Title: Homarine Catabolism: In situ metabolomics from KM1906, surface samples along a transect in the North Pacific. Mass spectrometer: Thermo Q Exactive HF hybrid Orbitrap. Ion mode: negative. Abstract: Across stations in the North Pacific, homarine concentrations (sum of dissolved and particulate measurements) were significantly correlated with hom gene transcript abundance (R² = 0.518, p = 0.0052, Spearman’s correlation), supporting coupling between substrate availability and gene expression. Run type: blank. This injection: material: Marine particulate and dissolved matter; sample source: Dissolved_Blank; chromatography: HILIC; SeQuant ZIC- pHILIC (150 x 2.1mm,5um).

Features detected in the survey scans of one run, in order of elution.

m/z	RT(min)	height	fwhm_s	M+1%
123.903	2.17	6.1e4	11	-
212.241	2.18	1.6e5	12	-
151.092	2.18	1.5e5	6	-
209.061	2.18	6.7e4	4	-
137.075	2.20	2.6e5	6	-
159.102	2.21	2.6e5	6	-
169.066	2.21	1.6e5	4	-
93.000	2.21	1.4e5	4	-
227.202	2.21	7.9e4	10	-
358.957	2.23	3.0e5	5	-
74.990	2.23	2.4e5	6	-
92.021	2.23	2.1e5	5	-
131.070	2.23	1.6e5	3	-
225.161	2.23	1.5e5	5	-
436.934	2.23	1.1e5	5	-
93.017	2.23	1.0e5	10	-
185.990	2.23	1.0e5	5	-
199.097	2.23	1.0e5	11	-
61.027	2.23	4.9e4	8	-
173.118	2.24	2.9e5	4	-
173.081	2.24	1.8e5	4	-
213.023	2.24	1.8e5	4	-
166.081	2.24	1.5e5	5	-
155.071	2.24	8.5e4	8	-
189.113	2.24	6.4e4	6	-
141.055	2.24	6.1e4	5	-
114.019	2.24	5.2e4	7	-
88.003	2.24	5.0e4	7	-
122.071	2.26	2.0e5	6	-
171.066	2.26	1.7e5	4	-
185.081	2.26	1.6e5	5	-
256.029	2.26	9.4e4	27	-
127.039	2.26	9.0e4	6	-
139.092	2.28	8.7e4	9	-
157.050	2.31	5.9e4	6	-
162.959	2.32	1.2e5	45	-
133.051	2.32	6.1e4	5	-
95.028	2.32	4.4e4	4	-
188.939	2.34	1.1e5	33	-
113.023	2.34	6.1e4	9	-
131.035	2.34	5.3e4	7	-
61.115	2.35	1.9e5	9	-
61.969	2.35	7.4e4	9	-
94.931	2.35	6.0e4	14	-
212.235	2.37	2.8e5	10	-
212.019	2.37	1.5e5	11	-
227.089	2.37	1.0e5	18	-
156.943	2.37	8.0e4	7	-
107.049	2.37	7.5e4	19	-
90.970	2.37	4.7e4	8	-
93.020	2.38	9.4e4	8	-
233.924	2.38	8.4e4	13	-
169.098	2.38	8.1e4	23	-
98.024	2.40	1.1e5	31	-
120.056	2.41	2.7e5	5	-
82.040	2.41	2.4e5	9	-
92.024	2.41	2.2e5	9	-
65.013	2.41	2.0e5	7	-
163.062	2.41	1.8e5	7	-
136.051	2.41	1.8e5	5	-
118.040	2.41	1.7e5	7	-
148.051	2.41	1.5e5	9	-
150.066	2.41	1.5e5	20	-
81.045	2.41	9.1e4	8	-
170.996	2.41	8.3e4	11	-
97.040	2.41	5.6e4	10	-
174.954	2.43	2.1e5	35	-
68.013	2.43	1.1e5	20	-
135.035	2.43	8.1e4	61	-
72.008	2.43	6.2e4	7	-
144.975	2.43	6.1e4	18	-
117.018	2.43	5.4e4	7	-
82.029	2.45	1.3e5	16	-
227.057	2.45	1.2e5	66	-
283.630	2.45	8.3e4	75	-
188.093	2.45	7.0e4	11	-
65.997	2.46	9.0e4	19	-
300.904	2.46	6.6e4	8	-
117.928	2.46	6.3e4	6	-
99.044	2.46	5.7e4	10	-
130.040	2.48	2.0e5	11	-
107.043	2.48	1.6e5	7	-
212.016	2.48	1.5e5	45	-
134.035	2.48	1.5e5	11	-
216.921	2.48	8.6e4	22	-
156.954	2.48	7.8e4	31	-
94.029	2.48	6.1e4	21	-
194.906	2.49	2.3e5	149	-
228.932	2.51	9.9e4	25	-
127.039	2.51	6.5e4	12	-
61.036	2.51	6.4e4	7	-
121.051	2.52	1.7e5	14	-
122.967	2.52	1.2e5	10	-
111.019	2.52	1.1e5	41	-
312.171	2.52	1.0e5	31	-
124.051	2.52	7.9e4	14	-
99.019	2.52	6.2e4	12	-
212.236	2.54	2.8e5	7	-
167.057	2.54	9.7e4	19	-
166.957	2.54	7.4e4	20	-
234.932	2.55	1.7e5	25	-
212.240	2.55	8.0e4	8	-
337.907	2.55	5.2e4	6	-
173.957	2.57	3.1e5	151	-
310.902	2.57	2.5e5	149	-
134.972	2.57	1.0e5	24	-
156.943	2.60	9.5e4	25	-
144.045	2.60	6.5e4	14	-
164.035	2.60	5.1e4	13	-
117.055	2.62	5.3e4	9	-
127.039	2.63	4.6e4	9	-
88.003	2.65	6.8e4	23	-
61.027	2.65	5.7e4	9	-
61.036	2.67	9.6e4	25	-
227.202	2.67	8.2e4	25	-
249.970	2.67	7.2e4	30	-
117.018	2.68	8.5e4	17	-
115.003	2.68	5.6e4	14	-
95.024	2.70	1.4e5	23	-
112.998	2.70	8.5e4	30	-
300.904	2.70	7.3e4	13	-
206.046	2.70	6.3e4	39	-
212.019	2.71	1.5e5	9	-
130.040	2.71	8.0e4	13	-
332.884	2.71	6.1e4	5	-
137.035	2.71	4.1e4	10	-
234.921	2.73	6.9e4	12	-
170.996	2.73	6.9e4	6	-
146.024	2.73	5.2e4	22	-
100.985	2.74	1.9e5	27	-
158.986	2.76	1.0e5	19	-
100.039	2.78	6.8e4	16	-
215.083	2.79	7.6e4	19	-
185.081	2.79	6.7e4	9	-
157.086	2.81	7.9e4	21	-
358.880	2.81	4.9e4	6	-
123.956	2.81	4.4e4	7	-
211.912	2.82	2.9e5	7	-
227.997	2.84	9.0e4	15	-
114.019	2.84	6.2e4	7	-
212.016	2.85	1.5e5	7	-
206.163	2.85	8.9e4	24	-
157.011	2.85	8.7e4	15	-
169.086	2.85	4.9e4	9	-
87.008	2.85	4.4e4	7	-
61.017	2.87	3.2e5	11	-
148.051	2.87	5.5e4	10	-
136.051	2.90	9.4e4	14	-
169.053	2.90	7.4e4	14	-
110.035	2.90	7.3e4	8	-
191.035	2.92	8.2e4	8	-
141.961	2.93	8.4e4	5	-
300.904	2.93	5.0e4	6	-
258.921	2.95	1.1e5	17	-
128.054	2.95	9.4e4	22	-
212.235	2.96	2.2e5	15	-
99.044	2.96	8.4e4	35	-
130.057	2.96	5.8e4	10	-
156.954	2.98	4.3e4	6	-
169.098	3.00	7.7e4	12	-
146.965	3.00	6.2e4	7	-
127.039	3.00	5.5e4	10	-
100.985	3.01	2.0e5	48	-
292.192	3.04	4.7e4	9	-
156.943	3.06	6.4e4	11	-
95.975	3.09	8.2e4	68	-
124.051	3.09	8.0e4	12	-
68.024	3.09	7.4e4	4	-
146.097	3.09	6.8e4	7	-
265.157	3.09	4.3e4	6	-
93.020	3.10	9.6e4	5	-
112.998	3.10	8.6e4	30	-
91.029	3.12	3.2e5	10	-
82.040	3.12	3.1e5	6	-
65.013	3.12	2.8e5	7	-
86.024	3.12	2.8e5	5	-
65.997	3.12	2.7e5	5	-
68.013	3.12	2.4e5	10	-
82.029	3.12	2.2e5	8	-
111.055	3.12	2.1e5	6	-
92.024	3.12	2.1e5	6	-
123.055	3.12	2.0e5	9	-
119.975	3.12	1.8e5	9	-
134.035	3.12	1.6e5	8	-
138.066	3.12	1.4e5	8	-
121.051	3.12	1.4e5	5	-
136.051	3.12	1.1e5	8	-
105.045	3.12	1.1e5	12	-
81.045	3.12	1.1e5	9	-
227.084	3.12	1.0e5	48	-
114.019	3.12	8.8e4	25	-
97.040	3.12	8.2e4	14	-
100.039	3.12	8.2e4	7	-
157.051	3.12	7.5e4	16	-
96.008	3.12	6.9e4	7	-
93.017	3.12	5.5e4	19	-
168.050	3.14	8.5e4	58	-
312.171	3.14	7.7e4	9	-
63.961	3.14	6.5e4	63	-
212.017	3.15	1.6e5	16	-
120.056	3.15	1.4e5	25	-
130.040	3.15	1.2e5	10	-
101.023	3.15	8.5e4	67	-
206.046	3.15	6.1e4	11	-
283.629	3.17	7.8e4	22	-
358.881	3.17	7.0e4	8	-
215.082	3.18	6.9e4	8	-
144.975	3.18	6.4e4	7	-
216.921	3.18	5.8e4	7	-
96.984	3.20	1.6e5	103	-
157.011	3.20	8.1e4	36	-
94.029	3.20	5.3e4	14	-
87.008	3.21	6.8e4	10	-
212.133	3.23	1.5e5	6	-
61.036	3.24	6.9e4	39	-
213.023	3.26	1.0e5	25	-
229.018	3.26	8.7e4	22	-
208.934	3.26	8.1e4	48	-
82.040	3.29	2.6e5	7	-
92.024	3.29	2.1e5	6	-
145.051	3.29	1.7e5	9	-
134.035	3.29	9.4e4	11	-
122.071	3.29	7.3e4	20	-
124.051	3.29	7.2e4	8	-
147.066	3.29	6.5e4	5	-
132.056	3.31	2.7e5	7	-
117.055	3.31	1.0e5	12	-
63.961	3.31	5.8e4	23	-
212.131	3.32	1.6e5	11	-
186.078	3.32	6.9e4	7	-
133.991	3.34	1.4e5	19	-
88.039	3.34	8.3e4	61	-
100.039	3.34	7.8e4	9	-
156.943	3.34	5.0e4	5	-
171.067	3.35	6.8e4	12	-
169.086	3.37	4.9e4	19	-
102.055	3.40	1.4e5	5	-
206.163	3.40	8.5e4	71	-
311.902	3.40	8.0e4	21	-
292.892	3.42	1.7e5	29	-
123.963	3.42	6.9e4	50	-
129.055	3.43	1.5e5	15	-
212.017	3.45	1.7e5	16	-
215.082	3.46	6.8e4	9	-
146.024	3.46	6.4e4	8	-
293.176	3.48	1.2e5	103	-
249.970	3.48	6.6e4	46	-
162.970	3.48	5.7e4	9	-
146.097	3.48	5.2e4	5	-
167.057	3.49	9.7e4	25	-
71.013	3.49	8.7e4	24	-
122.071	3.51	8.2e4	92	-
206.046	3.51	5.3e4	10	-
132.056	3.53	3.2e5	5	-
91.029	3.53	2.6e5	3	-
228.033	3.53	1.9e5	24	-
200.002	3.54	2.4e5	20	-
136.990	3.54	2.1e5	19	-
170.996	3.54	7.4e4	8	-
87.008	3.54	6.7e4	15	-
143.071	3.54	6.6e4	26	-
233.924	3.54	6.4e4	22	-
238.128	3.56	6.2e4	8	-
113.060	3.56	4.9e4	4	-
117.018	3.57	6.9e4	36	-
155.071	3.59	5.4e4	7	-
414.876	3.59	4.9e4	10	-
212.240	3.60	1.6e5	36	-
212.130	3.60	1.2e5	7	-
122.967	3.63	8.2e4	23	-
156.943	3.63	7.9e4	19	-
99.044	3.63	6.3e4	18	-
154.080	3.65	6.8e4	7	-
169.098	3.65	6.8e4	9	-
93.017	3.65	6.7e4	6	-
160.991	3.65	5.9e4	19	-
156.954	3.65	5.8e4	14	-
225.981	3.67	1.9e5	12	-
336.328	3.67	1.8e5	32	-
61.001	3.68	2.8e5	6	-
208.934	3.68	8.0e4	12	-
82.040	3.71	1.9e5	6	-
92.024	3.71	1.2e5	10	-
83.049	3.71	1.1e5	21	-
358.881	3.71	6.3e4	9	-
93.045	3.71	6.1e4	8	-
91.029	3.73	2.8e5	9	-
105.045	3.73	1.9e5	9	-
145.051	3.73	1.9e5	9	-
130.040	3.73	1.8e5	8	-
120.056	3.73	1.6e5	6	-
121.051	3.73	1.6e5	8	-
212.018	3.73	1.5e5	26	-
134.035	3.73	1.4e5	10	-
271.003	3.73	9.1e4	9	-
176.929	3.73	5.1e4	4	-
91.980	3.73	4.7e4	8	-
215.083	3.74	7.0e4	21	-
115.003	3.74	4.0e4	11	-
137.940	3.76	1.9e5	170	-
103.998	3.76	1.5e5	92	-
216.005	3.76	6.9e4	17	-
88.003	3.77	7.8e4	40	-
227.202	3.79	9.8e4	11	-
150.066	3.79	7.4e4	7	-
332.884	3.79	5.3e4	9	-
201.022	3.81	1.0e5	12	-
65.013	3.81	6.9e4	7	-
137.035	3.82	1.4e5	29	-
227.079	3.82	1.0e5	21	-
169.976	3.82	7.9e4	10	-
283.630	3.82	7.3e4	43	-
112.998	3.82	7.3e4	21	-
143.070	3.82	5.8e4	11	-
107.049	3.82	5.1e4	9	-
117.928	3.82	4.5e4	11	-
336.899	3.84	1.5e5	26	-
123.919	3.84	4.4e4	18	-
61.036	3.85	7.2e4	22	-
103.039	3.87	7.9e4	24	-
110.975	3.87	7.8e4	18	-
238.128	3.88	6.7e4	12	-
146.097	3.90	7.0e4	44	-
300.905	3.90	5.0e4	7	-
91.029	3.91	2.3e5	5	-
212.133	3.91	1.3e5	21	-
168.050	3.91	9.0e4	83	-
159.066	3.91	7.9e4	9	-
163.062	3.91	7.1e4	7	-
109.040	3.93	3.2e5	5	-
120.056	3.93	1.1e5	5	-
169.098	3.93	9.4e4	11	-
150.066	3.93	8.9e4	6	-
233.924	3.93	6.9e4	29	-
156.943	3.93	5.4e4	7	-
61.001	3.95	3.1e5	14	-
107.024	3.95	6.8e4	12	-
81.045	3.95	4.6e4	7	-
65.997	3.96	6.7e4	8	-
94.931	3.98	5.1e4	7	-
123.987	3.98	4.3e4	6	-
332.884	3.99	4.3e4	8	-
292.192	4.01	6.4e4	11	-
170.996	4.01	5.7e4	17	-
144.975	4.01	5.5e4	18	-
82.953	4.02	8.3e4	12	-
71.013	4.02	7.0e4	12	-
87.008	4.02	6.7e4	61	-
215.083	4.02	6.1e4	7	-
120.056	4.07	9.4e4	6	-
111.019	4.07	7.4e4	50	-
99.019	4.07	5.2e4	7	-
61.036	4.09	7.3e4	6	-
95.024	4.09	5.9e4	11	-
91.980	4.10	4.8e4	8	-
107.049	4.12	7.1e4	18	-
156.954	4.12	6.2e4	14	-
311.902	4.12	5.2e4	16	-
164.035	4.13	5.9e4	9	-
209.999	4.15	1.6e5	25	-
216.921	4.15	5.5e4	6	-
144.975	4.18	7.5e4	12	-
99.044	4.20	5.5e4	6	-
211.912	4.21	3.1e5	6	-
212.236	4.21	2.3e5	6	-
212.131	4.21	1.6e5	16	-
221.154	4.21	1.3e5	21	-
61.970	4.21	5.8e4	24	-
113.060	4.23	5.5e4	23	-
82.040	4.24	2.8e5	5	-
92.024	4.24	1.7e5	6	-
134.035	4.24	1.2e5	14	-
121.051	4.24	8.5e4	6	-
150.066	4.24	8.3e4	7	-
122.967	4.24	7.0e4	18	-
100.039	4.24	6.4e4	38	-
74.024	4.24	6.1e4	7	-
206.046	4.24	5.9e4	24	-
94.029	4.26	5.8e4	15	-
123.988	4.26	5.4e4	14	-
61.027	4.26	5.1e4	7	-
115.039	4.28	2.4e5	48	-
61.036	4.28	7.5e4	11	-
126.904	4.28	5.2e4	13	-
123.920	4.28	4.1e4	8	-
88.039	4.29	8.0e4	40	-
194.076	4.31	1.5e5	42	-
105.045	4.31	1.4e5	9	-
283.630	4.31	6.8e4	5	-
109.941	4.32	8.8e4	43	-
71.013	4.32	8.5e4	47	-
332.884	4.32	6.1e4	21	-
88.003	4.32	5.5e4	34	-
117.018	4.36	7.1e4	30	-
170.996	4.36	5.7e4	24	-
174.961	4.37	7.0e4	7	-
311.902	4.37	5.6e4	11	-
261.096	4.39	1.0e5	34	-
195.906	4.39	4.6e4	7	-
249.970	4.40	5.4e4	8	-
